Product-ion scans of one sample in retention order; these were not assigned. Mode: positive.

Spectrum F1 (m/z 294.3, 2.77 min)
m/z  int
73.6  13
83.0  6
87.4  9
196.5  10
196.6  35
196.7  11
202.0  57
202.1  17
221.3  100
294.3  46

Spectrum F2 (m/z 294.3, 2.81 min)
m/z  int
83.0  6
87.4  4
87.4  6
183.5  5
196.5  9
196.5  8
196.6  34
196.6  5
196.6  7
196.7  8
201.9  15
202.0  58
202.1  14
221.3  100
294.3  44
294.4  14

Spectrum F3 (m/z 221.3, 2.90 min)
m/z  int
51.5  2
62.1  2
64.7  2
73.6  18
74.4  3
83.0  6
87.4  6
89.9  3
196.5  12
196.6  32
196.7  10
202.0  56
221.3  100

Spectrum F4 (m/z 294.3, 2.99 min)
m/z  int
73.6  16
83.0  5
87.4  7
196.5  11
196.5  9
196.6  32
196.7  10
201.9  16
202.0  57
202.1  15
221.3  100
294.2  5
294.3  49
294.3  5

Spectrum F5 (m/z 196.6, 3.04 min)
m/z  int
55.3  54
73.6  26
73.6  33
83.0  18
87.4  8
87.4  20
87.4  8
89.0  9
121.4  8
147.8  9
178.1  8
182.9  8
189.9  8
196.5  9
196.5  33
196.5  26
196.6  8
196.6  100
196.6  13
196.6  11
196.7  31
196.7  9

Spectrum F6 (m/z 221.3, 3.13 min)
m/z  int
65.9  2
73.6  16
83.0  7
85.0  2
87.4  6
109.6  3
140.5  3
169.0  2
183.5  3
196.5  9
196.6  32
196.7  9
202.0  55
202.1  16
209.2  2
221.3  100

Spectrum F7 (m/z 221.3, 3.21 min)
m/z  int
73.6  15
83.0  6
87.4  8
95.1  2
183.5  3
196.5  10
196.6  30
196.7  9
202.0  56
221.3  100

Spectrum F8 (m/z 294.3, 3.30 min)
m/z  int
73.6  13
83.0  7
87.4  7
196.6  33
196.7  9
202.0  58
221.3  100
294.3  45

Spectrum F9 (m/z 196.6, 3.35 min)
m/z  int
55.3  50
73.6  13
73.6  56
73.6  10
78.0  9
83.0  18
87.4  11
87.4  24
87.4  14
89.9  9
138.0  10
150.9  9
196.5  10
196.5  11
196.5  9
196.5  30
196.6  30
196.6  100
196.6  17
196.7  10
196.7  32
196.8  9

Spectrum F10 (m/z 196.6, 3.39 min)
m/z  int
52.2  8
55.3  52
73.6  59
80.7  8
83.0  19
87.4  11
87.4  21
87.4  14
94.9  9
97.0  7
113.4  8
148.3  9
151.7  8
166.0  8
182.9  9
183.3  9
194.0  8
196.5  37
196.6  29
196.6  100
196.7  18
196.7  29

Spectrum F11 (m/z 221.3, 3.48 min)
m/z  int
54.0  3
73.6  14
83.0  5
84.1  3
87.4  6
87.9  3
183.5  3
196.5  10
196.6  31
196.7  8
202.0  59
221.3  100

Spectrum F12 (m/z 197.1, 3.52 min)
m/z  int
53.1  5
55.3  41
62.0  6
70.1  11
72.1  15
73.6  38
83.0  13
83.5  7
85.2  6
87.4  15
87.4  8
92.8  6
124.1  25
133.1  6
141.1  25
158.1  6
160.0  6
169.1  100
182.9  7
183.3  8
183.5  6
189.2  7

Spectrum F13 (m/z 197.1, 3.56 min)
m/z  int
55.3  35
60.6  5
70.1  16
72.1  14
73.6  11
73.6  29
73.6  9
73.9  5
79.9  4
83.0  10
87.4  8
87.4  16
87.4  7
124.1  18
141.1  21
164.1  5
169.1  100
183.5  6

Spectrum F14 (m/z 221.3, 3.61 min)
m/z  int
65.6  3
73.6  13
73.6  7
83.0  7
87.4  5
87.4  7
159.9  2
183.5  3
196.5  12
196.6  8
196.6  31
196.6  4
196.7  5
196.7  9
196.8  4
201.9  17
202.0  57
202.1  17
210.6  3
221.3  4
221.3  100

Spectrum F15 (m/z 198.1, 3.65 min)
m/z  int
55.3  53
58.0  6
68.5  7
73.6  46
79.7  8
83.0  17
84.5  8
87.4  22
87.4  14
92.1  7
96.0  7
118.8  7
170.1  28
183.5  11
183.5  14
185.2  7
196.5  8
196.5  29
196.6  22
196.6  100

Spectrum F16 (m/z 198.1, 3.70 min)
m/z  int
55.3  56
64.9  7
73.6  27
73.6  45
79.1  8
83.0  21
86.9  7
87.0  7
87.4  12
87.4  17
91.2  9
104.1  9
128.9  6
142.9  8
165.0  7
183.5  10
185.4  8
194.7  9
196.5  31
196.6  19
196.6  12
196.6  100

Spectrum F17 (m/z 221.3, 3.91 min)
m/z  int
73.6  15
83.0  5
87.4  7
139.9  3
161.1  3
183.5  3
196.5  10
196.6  32
196.7  10
202.0  55
221.3  100

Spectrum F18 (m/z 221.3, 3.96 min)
m/z  int
73.6  17
83.0  7
84.5  3
87.4  7
127.7  3
129.3  3
196.5  9
196.6  33
196.7  10
202.0  58
214.0  2
221.3  100

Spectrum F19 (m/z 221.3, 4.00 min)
m/z  int
58.6  2
73.6  14
73.6  7
77.1  2
83.0  5
87.4  4
87.4  8
89.9  3
104.1  2
138.0  3
152.2  3
196.5  9
196.6  8
196.6  34
196.6  3
196.7  6
196.7  11
201.9  16
202.0  58
202.1  15
202.2  3
221.3  100

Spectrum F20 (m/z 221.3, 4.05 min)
m/z  int
57.1  3
68.9  3
73.6  17
83.0  6
87.4  8
128.1  2
129.3  2
150.2  2
157.0  3
196.5  3
196.5  10
196.6  8
196.6  33
196.6  3
196.7  6
196.7  10
201.9  14
202.0  57
202.0  3
202.1  15
221.3  4
221.3  100

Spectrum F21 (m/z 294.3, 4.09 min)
m/z  int
73.6  13
83.0  6
87.4  6
196.6  33
196.7  10
202.0  56
221.3  100
294.3  44

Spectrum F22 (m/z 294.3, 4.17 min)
m/z  int
73.6  13
83.0  6
87.4  6
196.6  33
196.7  10
202.0  58
221.3  100
294.4  48

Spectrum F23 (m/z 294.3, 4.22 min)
m/z  int
73.6  4
73.6  14
83.0  6
87.4  6
196.5  10
196.6  7
196.6  5
196.6  33
196.7  5
196.7  11
201.9  15
202.0  59
202.1  15
221.3  100
294.3  5
294.4  47

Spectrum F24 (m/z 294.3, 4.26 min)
m/z  int
73.6  7
73.6  13
83.0  5
87.4  6
196.5  11
196.6  9
196.6  32
196.7  6
196.7  11
201.9  16
202.0  57
202.1  15
221.3  100
221.3  7
294.3  38
294.4  21

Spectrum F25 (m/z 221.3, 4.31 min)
m/z  int
73.6  17
83.0  5
84.4  3
87.4  6
196.5  10
196.6  32
196.7  10
202.0  56
221.3  100

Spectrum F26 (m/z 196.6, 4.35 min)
m/z  int
53.1  7
55.3  56
57.7  8
67.1  7
73.6  41
83.0  17
87.0  8
87.4  21
183.7  10
189.9  7
196.5  34
196.6  100
196.7  34

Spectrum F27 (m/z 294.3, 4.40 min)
m/z  int
73.6  14
83.0  7
87.4  6
196.5  10
196.6  32
196.7  9
202.0  56
221.3  100
294.3  46

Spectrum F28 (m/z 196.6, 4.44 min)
m/z  int
52.9  7
55.3  52
63.2  8
73.6  53
73.6  7
83.0  22
85.9  6
87.4  12
87.4  7
87.4  21
87.4  7
146.3  7
169.1  9
183.5  9
183.6  12
196.5  29
196.6  27
196.6  100
196.7  18
196.7  31

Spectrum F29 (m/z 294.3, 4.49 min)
m/z  int
73.6  17
83.0  6
87.4  4
87.4  7
196.5  11
196.6  9
196.6  32
196.7  7
196.7  9
201.9  15
202.0  56
202.1  15
221.3  100
221.3  4
294.3  5
294.3  47
294.4  7

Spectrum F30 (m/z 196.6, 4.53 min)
m/z  int
50.0  7
55.3  47
55.3  10
58.1  6
59.0  6
65.1  6
73.6  37
74.8  8
83.0  21
87.4  13
87.4  8
87.4  19
87.4  11
89.7  7
132.1  7
183.5  7
196.5  33
196.6  21
196.6  9
196.6  100
196.7  16
196.7  32

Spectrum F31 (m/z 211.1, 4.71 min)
m/z  int
70.1  11
73.6  14
73.6  24
76.0  5
83.0  9
87.4  8
87.4  14
87.4  7
89.8  6
90.0  5
138.1  14
155.2  16
183.1  55
196.5  7
196.5  17
196.6  13
196.6  58
196.7  11
196.7  20
201.9  27
202.0  100
202.1  26

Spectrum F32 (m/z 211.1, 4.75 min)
m/z  int
70.1  19
73.6  9
73.6  4
83.0  4
86.1  11
87.4  5
138.1  20
155.2  23
166.1  8
183.1  100
196.5  8
196.6  6
196.6  24
196.7  7
201.9  12
202.0  41
202.1  11

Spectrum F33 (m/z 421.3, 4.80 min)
m/z  int
196.5  10
196.6  7
196.6  31
196.7  4
196.7  10
201.9  15
202.0  58
202.1  14
211.1  69
221.3  5
221.3  100
221.3  6
294.3  50
332.0  17

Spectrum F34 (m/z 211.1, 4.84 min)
m/z  int
73.6  28
82.0  5
83.0  11
86.1  5
87.1  7
87.4  5
87.4  12
139.1  11
156.2  10
183.6  6
183.6  6
184.2  37
196.5  7
196.5  19
196.6  13
196.6  61
196.7  9
196.7  18
201.8  6
201.9  28
202.0  100
202.1  28

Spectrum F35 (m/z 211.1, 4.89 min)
m/z  int
71.9  5
73.6  8
73.6  27
73.6  7
77.9  5
83.0  10
87.4  13
139.1  7
183.6  7
184.2  29
196.5  6
196.5  17
196.6  12
196.6  5
196.6  57
196.6  6
196.7  10
196.7  16
196.7  5
201.9  28
202.0  100
202.1  26

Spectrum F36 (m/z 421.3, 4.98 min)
m/z  int
196.5  5
196.6  5
196.6  19
196.7  6
201.9  9
202.0  34
202.1  8
211.1  100
221.3  58
294.3  26
294.3  7
332.0  10

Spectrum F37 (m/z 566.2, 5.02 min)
m/z  int
196.5  12
196.6  7
196.6  33
196.7  6
196.7  10
201.9  17
202.0  57
202.1  16
221.3  100
294.3  49
312.1  5
332.0  19
356.1  4
520.2  84
538.2  11
562.2  5

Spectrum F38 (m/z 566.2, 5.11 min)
m/z  int
196.5  12
196.6  7
196.6  33
196.7  5
196.7  9
201.9  17
202.0  59
202.1  14
221.3  10
221.3  100
294.3  6
294.3  49
294.4  5
312.1  5
332.0  19
359.8  4
520.2  74
538.2  13
562.3  6

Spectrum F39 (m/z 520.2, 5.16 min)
m/z  int
196.5  5
196.5  12
196.6  8
196.6  31
196.7  8
196.7  10
201.9  14
202.0  56
202.1  14
221.3  100
294.3  45
310.1  10
332.0  17
474.2  65
492.2  12
520.2  6

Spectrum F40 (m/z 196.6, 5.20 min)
m/z  int
55.3  53
61.7  8
70.0  7
73.6  10
73.6  48
83.0  15
87.4  23
91.8  8
107.1  9
110.9  9
190.1  7
196.5  31
196.6  100
196.7  39

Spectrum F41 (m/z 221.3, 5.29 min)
m/z  int
54.0  3
73.6  12
83.0  6
87.4  7
89.9  3
134.2  2
141.5  3
183.6  4
196.5  10
196.6  32
196.7  11
202.0  54
209.0  3
221.3  100

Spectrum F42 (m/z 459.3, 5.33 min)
m/z  int
196.5  5
196.5  10
196.6  7
196.6  32
196.7  5
196.7  11
201.9  15
202.0  57
202.1  15
202.2  4
221.3  100
294.3  46
332.0  18

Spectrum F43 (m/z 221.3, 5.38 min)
m/z  int
63.9  3
73.6  7
73.6  11
83.0  7
87.4  3
87.4  7
87.4  4
164.2  3
183.3  3
183.6  3
196.5  10
196.6  7
196.6  33
196.7  6
196.7  10
196.7  3
201.9  17
202.0  57
202.0  3
202.1  15
221.3  100
221.3  6

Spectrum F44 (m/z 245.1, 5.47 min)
m/z  int
73.6  13
83.0  6
87.4  6
120.1  54
172.1  6
196.5  11
196.6  31
196.7  10
200.1  4
202.0  56
217.1  77
221.3  100

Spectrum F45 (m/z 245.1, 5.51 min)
m/z  int
73.6  12
73.6  8
83.0  5
87.4  8
120.1  59
131.0  7
172.1  4
183.6  5
196.5  10
196.6  7
196.6  32
196.6  5
196.7  8
196.7  9
200.1  4
201.9  16
202.0  56
202.1  16
217.1  94
221.3  4
221.3  100

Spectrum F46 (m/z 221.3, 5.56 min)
m/z  int
73.6  15
75.4  3
83.0  6
87.4  7
87.4  3
87.4  3
130.6  3
151.1  3
183.0  3
183.6  3
183.6  3
184.4  3
196.5  10
196.6  11
196.6  33
196.7  5
196.7  8
196.7  5
201.9  16
202.0  56
202.1  16
221.3  100

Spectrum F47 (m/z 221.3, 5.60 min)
m/z  int
58.0  3
63.5  3
73.6  11
75.0  3
83.0  6
87.4  6
99.9  2
112.1  2
140.4  3
183.6  3
196.5  11
196.6  31
196.7  9
199.2  3
202.0  57
215.8  2
221.3  100

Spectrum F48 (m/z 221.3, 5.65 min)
m/z  int
73.6  18
73.6  5
83.0  7
87.4  4
87.4  6
87.4  3
87.4  4
91.1  3
153.7  3
171.3  3
183.6  4
186.7  3
196.5  10
196.6  9
196.6  3
196.6  33
196.7  6
196.7  12
201.9  15
202.0  59
202.1  16
221.3  100

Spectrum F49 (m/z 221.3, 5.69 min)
m/z  int
73.6  16
83.0  5
87.4  4
87.4  7
183.6  4
196.5  11
196.6  30
196.7  10
202.0  56
208.9  3
221.3  100

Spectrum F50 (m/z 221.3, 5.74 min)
m/z  int
73.6  14
83.0  5
87.4  8
113.9  3
147.7  3
183.6  3
196.5  10
196.6  33
196.7  11
202.0  56
221.3  100

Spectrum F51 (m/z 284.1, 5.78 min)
m/z  int
83.0  6
87.4  6
130.1  25
132.1  8
196.5  11
196.6  7
196.6  33
196.7  5
196.7  10
201.9  16
202.0  56
202.1  15
221.3  100

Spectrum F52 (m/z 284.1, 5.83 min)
m/z  int
73.6  17
83.0  5
87.4  9
130.1  21
132.1  5
196.5  4
196.5  9
196.6  9
196.6  33
196.6  4
196.7  6
196.7  8
201.9  14
202.0  57
202.1  15
221.3  100

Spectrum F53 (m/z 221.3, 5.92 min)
m/z  int
50.0  2
73.6  13
83.0  4
87.4  7
89.9  2
177.0  3
183.4  3
196.5  10
196.6  31
196.7  11
202.0  55
221.3  100
221.6  3

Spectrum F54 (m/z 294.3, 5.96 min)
m/z  int
73.6  16
83.0  5
87.4  6
196.5  10
196.6  33
196.7  10
202.0  58
221.3  100
294.3  49

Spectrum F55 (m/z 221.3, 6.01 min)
m/z  int
68.1  2
73.6  17
74.1  2
78.1  2
83.0  6
87.4  5
93.1  2
181.2  3
183.5  3
196.5  11
196.6  31
196.7  10
202.0  58
221.3  100

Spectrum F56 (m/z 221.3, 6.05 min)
m/z  int
70.7  3
73.6  13
83.0  5
87.4  6
119.1  3
148.6  2
150.9  2
189.6  3
196.5  5
196.5  12
196.6  7
196.6  34
196.7  4
196.7  6
196.7  9
201.6  3
201.9  15
202.0  57
202.1  14
221.2  3
221.3  100
221.3  3

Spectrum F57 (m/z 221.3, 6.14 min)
m/z  int
73.6  4
73.6  16
83.0  6
87.4  7
87.4  4
96.7  3
140.6  3
176.4  3
182.9  3
183.6  4
196.5  10
196.6  8
196.6  31
196.7  7
196.7  9
201.9  18
202.0  5
202.0  56
202.1  16
202.2  3
202.3  3
221.3  100

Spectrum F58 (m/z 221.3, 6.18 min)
m/z  int
50.9  3
65.7  3
66.6  3
73.6  16
83.0  5
87.4  7
87.4  4
90.0  3
97.9  3
145.8  3
183.6  4
196.5  9
196.6  8
196.6  32
196.7  3
196.7  6
196.7  11
201.9  15
202.0  56
202.1  16
202.3  3
221.3  100

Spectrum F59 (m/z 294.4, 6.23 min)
m/z  int
73.6  18
83.0  6
87.4  7
196.5  10
196.6  10
196.6  32
196.7  6
196.7  11
201.9  15
202.0  57
202.1  14
221.3  100
294.3  48

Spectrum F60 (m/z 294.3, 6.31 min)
m/z  int
73.6  15
83.0  7
87.4  7
196.5  10
196.6  34
196.7  8
202.0  58
221.3  100
294.3  46

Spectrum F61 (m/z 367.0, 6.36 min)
m/z  int
196.5  9
196.6  9
196.6  34
196.6  4
196.7  5
196.7  11
201.9  16
202.0  58
202.1  15
221.3  100
232.0  13
238.0  25
282.0  46
294.3  4
294.3  13
294.3  45
323.1  4
332.0  20
359.8  4

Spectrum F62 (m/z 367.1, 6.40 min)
m/z  int
196.5  12
196.6  10
196.6  30
196.7  6
196.7  9
201.9  15
202.0  56
202.1  16
221.3  100
232.0  16
238.0  23
282.0  42
294.3  17
294.3  33
332.0  18

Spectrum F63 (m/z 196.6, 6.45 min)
m/z  int
55.3  44
59.0  7
73.6  9
73.6  21
73.6  24
73.6  35
79.1  9
83.0  17
87.4  17
89.9  10
135.9  7
140.4  8
159.4  8
165.0  7
182.8  9
183.6  9
196.5  29
196.6  25
196.6  100
196.7  21
196.7  28
196.8  7

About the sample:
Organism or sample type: Actinomycetes
Data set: T ISH SEVEN STRAIN MODELLING
